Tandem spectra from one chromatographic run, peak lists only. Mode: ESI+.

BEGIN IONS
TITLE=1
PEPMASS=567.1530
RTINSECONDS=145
271.0498 999
401.0917 850
241.0413 443
419.1029 420
253.0349 233
371.0856 211
235.0291 209
205.0204 179
223.0324 159
272.0513 144
END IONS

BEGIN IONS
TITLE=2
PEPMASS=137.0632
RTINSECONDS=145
137.0632 999
122.0399 228
90.9539 31
94.0449 26
END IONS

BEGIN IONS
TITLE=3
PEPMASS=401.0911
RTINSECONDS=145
271.0478 999
253.0354 487
401.0933 441
241.0401 302
223.0225 176
256.0358 134
259.0461 134
266.0805 131
289.0497 122
399.3029 117
END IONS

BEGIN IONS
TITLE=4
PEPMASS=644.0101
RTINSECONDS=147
644.0096 999
602.0354 68
133.0848 65
361.1342 65
640.9885 65
549.2932 60
213.1283 58
215.1476 58
162.0521 56
229.0315 54
END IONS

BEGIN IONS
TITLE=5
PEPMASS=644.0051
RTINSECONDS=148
644.0095 999
640.9988 169
419.9388 86
552.1088 78
303.1050 76
311.1011 68
641.5038 64
454.9534 62
476.0276 62
206.9798 60
END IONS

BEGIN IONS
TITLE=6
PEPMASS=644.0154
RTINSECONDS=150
644.0092 999
641.0013 446
602.0160 172
318.9985 126
242.0410 120
302.0808 105
109.0355 101
262.0373 98
245.0795 92
202.0275 86
END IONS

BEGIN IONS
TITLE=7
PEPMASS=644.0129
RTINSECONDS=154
644.0142 999
641.0103 154
582.0207 134
601.9883 132
602.0252 114
640.3922 102
543.7665 87
468.0612 85
275.0782 80
402.0669 80
END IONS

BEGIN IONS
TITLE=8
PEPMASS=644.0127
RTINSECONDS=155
644.0089 999
602.0338 179
157.1369 117
349.1548 115
641.0107 115
485.1596 93
362.0684 86
336.1682 79
248.0067 76
262.9187 76
END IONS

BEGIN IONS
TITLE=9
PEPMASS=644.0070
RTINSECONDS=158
644.0132 999
602.0235 113
246.1189 108
182.0853 103
577.9747 90
640.9964 80
538.4293 78
529.1075 71
403.4855 67
352.9766 64
END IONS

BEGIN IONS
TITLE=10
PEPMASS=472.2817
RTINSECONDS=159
472.2764 999
470.2643 477
236.1298 377
307.2007 145
206.1216 133
294.2205 97
324.2408 93
237.1373 85
242.0337 85
250.1438 85
END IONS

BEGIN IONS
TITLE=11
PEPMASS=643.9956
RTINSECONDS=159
602.0200 999
641.0104 913
582.0195 741
459.0683 706
397.9477 672
616.7328 672
510.0911 620
356.1435 568
336.1429 551
640.3924 534
END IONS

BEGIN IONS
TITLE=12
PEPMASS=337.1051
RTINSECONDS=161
337.1066 999
182.0868 126
114.0409 114
129.1033 114
148.0732 103
335.2177 101
264.0667 81
331.2130 81
299.1482 78
317.0499 76
END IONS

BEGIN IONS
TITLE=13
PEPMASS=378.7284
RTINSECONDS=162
378.7239 999
321.1979 244
116.0732 165
330.1904 165
313.2115 123
377.1461 116
331.2090 94
275.1690 85
356.1419 85
88.0465 76
END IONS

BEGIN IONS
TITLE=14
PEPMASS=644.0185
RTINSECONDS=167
644.0127 999
642.3814 323
641.0020 208
602.0206 72
129.0671 57
326.1871 53
545.5889 52
627.8126 52
424.9168 47
197.1297 45
END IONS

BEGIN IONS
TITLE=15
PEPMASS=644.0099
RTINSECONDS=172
644.0135 999
641.0185 114
268.0968 84
602.0229 82
264.0777 80
461.0136 76
85.0499 72
312.1129 70
412.3434 70
640.9136 70
END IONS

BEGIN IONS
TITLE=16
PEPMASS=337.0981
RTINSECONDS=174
182.0838 999
164.0737 728
136.0774 250
234.0292 218
235.1353 218
331.2159 191
267.1335 175
291.0014 170
238.0393 165
233.0714 159
END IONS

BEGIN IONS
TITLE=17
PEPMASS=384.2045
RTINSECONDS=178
260.1289 999
220.1372 874
237.1587 691
261.1288 670
313.2103 221
238.1712 183
123.0513 171
355.2207 171
107.0535 162
201.1155 150
END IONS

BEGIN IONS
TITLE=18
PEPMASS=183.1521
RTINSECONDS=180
156.1426 999
113.9684 295
141.9600 145
136.0813 102
183.1512 97
81.0745 79
180.9993 74
85.0697 68
125.1002 68
159.9706 65
END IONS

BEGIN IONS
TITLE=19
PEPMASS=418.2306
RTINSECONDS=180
294.1575 999
418.2362 946
295.1642 176
193.1007 144
293.1513 126
147.0959 65
296.1628 54
296.1848 53
247.0246 51
331.2164 48
END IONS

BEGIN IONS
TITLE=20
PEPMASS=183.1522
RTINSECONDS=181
156.1421 999
183.1530 517
159.9702 136
157.1486 113
113.9719 89
161.0824 73
141.9595 71
114.9566 60
158.9769 44
145.0217 42
END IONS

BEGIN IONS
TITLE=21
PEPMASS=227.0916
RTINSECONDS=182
227.0894 999
137.0658 203
211.0802 81
179.0032 78
183.0784 64
197.0118 57
176.0766 56
191.0348 52
173.1523 49
187.0730 48
END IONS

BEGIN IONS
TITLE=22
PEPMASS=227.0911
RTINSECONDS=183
227.0911 999
215.0237 158
137.0623 126
203.1152 108
100.0815 105
198.0573 96
195.0429 93
208.0386 93
172.9949 91
169.0227 85
END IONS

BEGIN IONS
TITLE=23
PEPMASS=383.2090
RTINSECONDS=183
259.1346 999
383.2065 847
260.1297 327
200.1228 206
258.1296 169
182.0877 142
186.0835 131
227.0880 119
186.1073 110
331.2133 110
END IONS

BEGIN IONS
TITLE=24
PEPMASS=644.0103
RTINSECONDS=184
644.0116 999
641.0269 166
549.6670 102
236.0304 85
158.9298 83
530.1576 83
465.2457 81
337.2023 78
521.9765 78
604.1774 74
END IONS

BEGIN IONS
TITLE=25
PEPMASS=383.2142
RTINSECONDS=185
259.1333 999
260.1299 337
331.2177 173
259.0963 106
186.0995 97
200.1161 83
258.1317 80
259.2180 73
261.1422 71
197.1091 55
END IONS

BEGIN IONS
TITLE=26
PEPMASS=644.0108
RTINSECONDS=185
644.0105 999
602.0217 195
641.0181 144
420.2620 107
546.5889 82
639.9891 77
216.1501 73
532.0065 71
573.7458 71
272.1721 69
END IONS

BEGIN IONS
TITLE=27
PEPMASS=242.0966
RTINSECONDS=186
242.0956 999
137.0627 279
215.0253 120
160.9931 106
179.0086 84
197.0138 84
81.0726 64
164.0581 61
222.0914 59
238.0127 55
END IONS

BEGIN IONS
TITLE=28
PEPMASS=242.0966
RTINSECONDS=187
242.0991 999
137.0624 347
197.0183 159
215.0241 127
174.0449 89
238.0206 75
210.0150 64
179.0005 60
160.9944 58
221.0939 51
END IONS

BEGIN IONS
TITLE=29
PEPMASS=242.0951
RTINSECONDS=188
242.0972 999
137.0645 264
214.0797 135
169.0680 114
165.0334 109
225.2222 105
179.0075 103
161.0690 90
180.0044 83
171.0806 70
END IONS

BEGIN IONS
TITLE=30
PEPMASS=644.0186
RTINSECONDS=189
644.0106 999
602.0139 115
641.5040 109
640.9984 100
324.3033 80
485.7213 68
641.2908 68
446.5380 66
533.9146 66
129.1033 64
END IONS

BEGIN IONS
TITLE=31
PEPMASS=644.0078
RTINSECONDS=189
644.0132 999
641.0224 119
529.6041 93
389.1456 90
442.1826 86
641.4426 83
619.5686 78
277.1411 74
620.7427 74
104.0579 69
END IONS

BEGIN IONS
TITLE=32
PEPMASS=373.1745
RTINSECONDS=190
373.1769 999
204.0658 379
288.9925 152
340.1995 141
350.0088 129
243.9418 115
247.9324 112
271.9347 109
203.9583 106
130.0527 100
END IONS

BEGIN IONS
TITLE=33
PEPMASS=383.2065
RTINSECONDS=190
259.1340 999
383.2077 740
258.1212 138
214.1359 114
185.0940 102
260.1398 102
184.0877 98
186.1024 94
331.2095 78
321.1093 69
END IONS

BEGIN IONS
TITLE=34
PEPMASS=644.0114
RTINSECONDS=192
644.0092 999
641.0081 323
229.1615 107
582.0072 98
641.2144 71
343.8862 69
146.0378 66
389.1515 66
526.5339 66
215.1390 64
END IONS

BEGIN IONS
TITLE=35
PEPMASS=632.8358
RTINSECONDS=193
229.1559 999
187.1436 216
172.1416 182
215.1425 148
120.0894 145
300.1897 142
226.1206 125
230.1575 111
383.7655 94
567.7941 94
END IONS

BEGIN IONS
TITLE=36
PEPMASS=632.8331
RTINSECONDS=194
229.1566 999
198.1187 143
226.1236 138
373.1850 135
136.0752 112
300.1868 107
518.2527 101
562.5303 98
277.0123 90
355.1942 90
END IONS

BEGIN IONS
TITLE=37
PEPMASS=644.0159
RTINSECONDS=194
644.0143 999
641.0015 189
500.9933 172
602.0139 150
280.0822 141
641.5046 141
494.4217 107
339.2277 104
516.5480 102
539.1329 102
END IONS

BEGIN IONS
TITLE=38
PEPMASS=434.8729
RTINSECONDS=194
226.1637 999
275.1485 999
86.1019 880
181.0019 820
209.0786 759
334.0854 739
424.7067 699
426.1754 679
231.0679 660
118.0887 640
END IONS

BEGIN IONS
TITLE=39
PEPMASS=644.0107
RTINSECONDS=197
644.0129 999
602.0170 215
640.9962 135
225.9323 126
436.9668 115
86.1039 106
454.1223 100
599.2509 100
640.9286 97
199.1062 94
END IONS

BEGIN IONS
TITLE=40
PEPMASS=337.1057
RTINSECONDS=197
337.1015 999
303.1344 804
285.1218 531
257.1343 530
304.1405 351
243.1181 156
286.1224 143
331.2173 137
214.1129 116
258.1275 116
END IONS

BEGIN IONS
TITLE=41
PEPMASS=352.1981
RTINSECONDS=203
182.0847 999
164.0742 249
183.0854 110
245.1214 94
203.1349 87
126.0333 76
125.0809 71
212.0872 69
300.0428 69
329.0825 69
END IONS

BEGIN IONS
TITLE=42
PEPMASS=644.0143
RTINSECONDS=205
644.0104 999
640.2648 149
602.0202 135
503.2516 118
302.0101 101
615.0382 98
326.8904 96
102.0366 93
229.1559 93
496.2088 93
END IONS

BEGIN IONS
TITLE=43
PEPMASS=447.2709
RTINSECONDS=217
447.2741 999
392.0731 145
384.0660 138
220.1490 117
237.1428 101
89.0723 92
161.0995 92
238.1601 92
426.6900 92
341.6689 89
END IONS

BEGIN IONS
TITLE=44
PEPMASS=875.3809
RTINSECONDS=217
875.3870 999
595.1336 160
434.1737 150
489.1978 143
584.2286 140
810.4390 136
724.7012 133
587.6429 130
470.1257 119
629.2258 116
END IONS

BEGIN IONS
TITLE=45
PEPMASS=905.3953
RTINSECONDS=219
905.3979 999
597.2153 73
478.4837 39
901.4214 38
417.1247 35
865.9910 35
223.1620 34
256.7941 34
781.8301 34
883.4084 34
END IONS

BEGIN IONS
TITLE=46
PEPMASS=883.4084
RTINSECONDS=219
323.0952 999
883.4155 429
617.2494 318
324.0937 204
439.1859 192
618.2537 187
440.1928 170
422.1651 165
256.0616 158
201.0517 148
END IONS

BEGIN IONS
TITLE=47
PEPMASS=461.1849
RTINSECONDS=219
461.1893 999
285.1241 162
136.9313 97
203.0009 92
201.0993 89
439.0083 89
136.0125 84
316.1055 81
220.0921 78
258.1879 78
END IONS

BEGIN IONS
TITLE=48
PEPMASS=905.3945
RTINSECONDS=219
905.3926 999
518.6138 82
903.3677 77
276.0447 73
283.1709 72
448.0591 72
502.5060 70
99.8597 65
452.1369 65
853.9775 59
END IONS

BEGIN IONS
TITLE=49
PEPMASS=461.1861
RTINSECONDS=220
461.1833 999
174.8853 127
420.1464 118
325.1080 109
373.9795 106
384.1619 106
455.2497 103
281.0179 100
442.3063 100
148.0691 97
END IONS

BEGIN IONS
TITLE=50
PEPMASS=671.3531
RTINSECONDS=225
423.2018 999
671.3497 519
424.2060 506
406.1775 243
547.2845 230
349.1706 159
343.1662 140
260.1424 136
291.1357 133
538.0226 114
END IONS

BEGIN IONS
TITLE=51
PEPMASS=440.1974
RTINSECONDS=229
177.0583 999
145.0313 404
178.0610 199
323.0949 178
292.0750 149
422.1556 131
149.0625 125
337.2065 119
95.0876 116
432.2242 116
END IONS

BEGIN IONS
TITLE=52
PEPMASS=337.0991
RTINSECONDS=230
206.0895 999
208.1095 716
315.1396 678
307.1181 659
199.8322 622
144.0857 565
335.3069 547
257.0860 528
313.1564 528
96.0842 509
END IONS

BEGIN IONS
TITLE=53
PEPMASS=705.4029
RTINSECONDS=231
644.0117 999
703.3564 174
702.3425 158
643.9467 145
597.3474 139
287.0922 135
406.6518 135
578.2830 129
120.0829 122
343.1716 113
END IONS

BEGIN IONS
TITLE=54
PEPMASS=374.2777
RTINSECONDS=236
355.2643 999
356.2667 427
199.1514 120
245.1561 112
213.1634 99
147.1218 89
374.2747 77
145.1044 74
161.1364 73
247.1700 71
END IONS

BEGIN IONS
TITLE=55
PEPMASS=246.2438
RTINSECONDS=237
246.2461 999
106.0939 184
228.2413 102
227.1922 85
95.0664 80
215.1231 75
205.0083 65
195.0219 60
88.0801 55
204.1346 52
END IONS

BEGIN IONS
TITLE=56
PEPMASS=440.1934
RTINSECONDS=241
177.0562 999
351.0930 346
178.0609 222
145.0321 218
206.0744 111
266.0906 91
332.9137 89
98.0644 84
291.1375 84
237.0785 82
END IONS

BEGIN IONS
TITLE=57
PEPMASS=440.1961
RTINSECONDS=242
177.0562 999
351.0941 145
179.0565 113
161.1341 103
178.0611 95
334.9366 90
319.0537 85
84.0863 83
245.0402 83
292.1288 83
END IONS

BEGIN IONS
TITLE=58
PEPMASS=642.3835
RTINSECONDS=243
177.0576 999
638.8976 722
272.1625 676
329.0873 569
536.2431 553
262.1782 522
402.7445 522
491.0965 522
640.2887 522
471.2686 507
END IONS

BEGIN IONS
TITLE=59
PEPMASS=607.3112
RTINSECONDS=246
291.1700 999
166.0894 931
607.3063 544
148.0783 288
357.1414 214
273.1656 191
292.1796 183
167.0939 165
480.2050 128
360.1244 107
END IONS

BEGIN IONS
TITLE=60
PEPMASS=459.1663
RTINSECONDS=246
459.1673 999
177.0581 296
184.0267 159
357.2372 146
314.1073 121
145.0346 115
366.0742 108
202.0940 102
244.1181 102
457.2909 102
END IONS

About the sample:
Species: Homo sapiens
MS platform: impact
This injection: extract: ethanol-water (9:1); method: C18 reverse phase, ESI positive, Maxis Impact HD; time: day 6; clinical group: healthy; material: feces
Dataset: Malawi Legume Study
Tags: Stool, metabolomics
MassIVE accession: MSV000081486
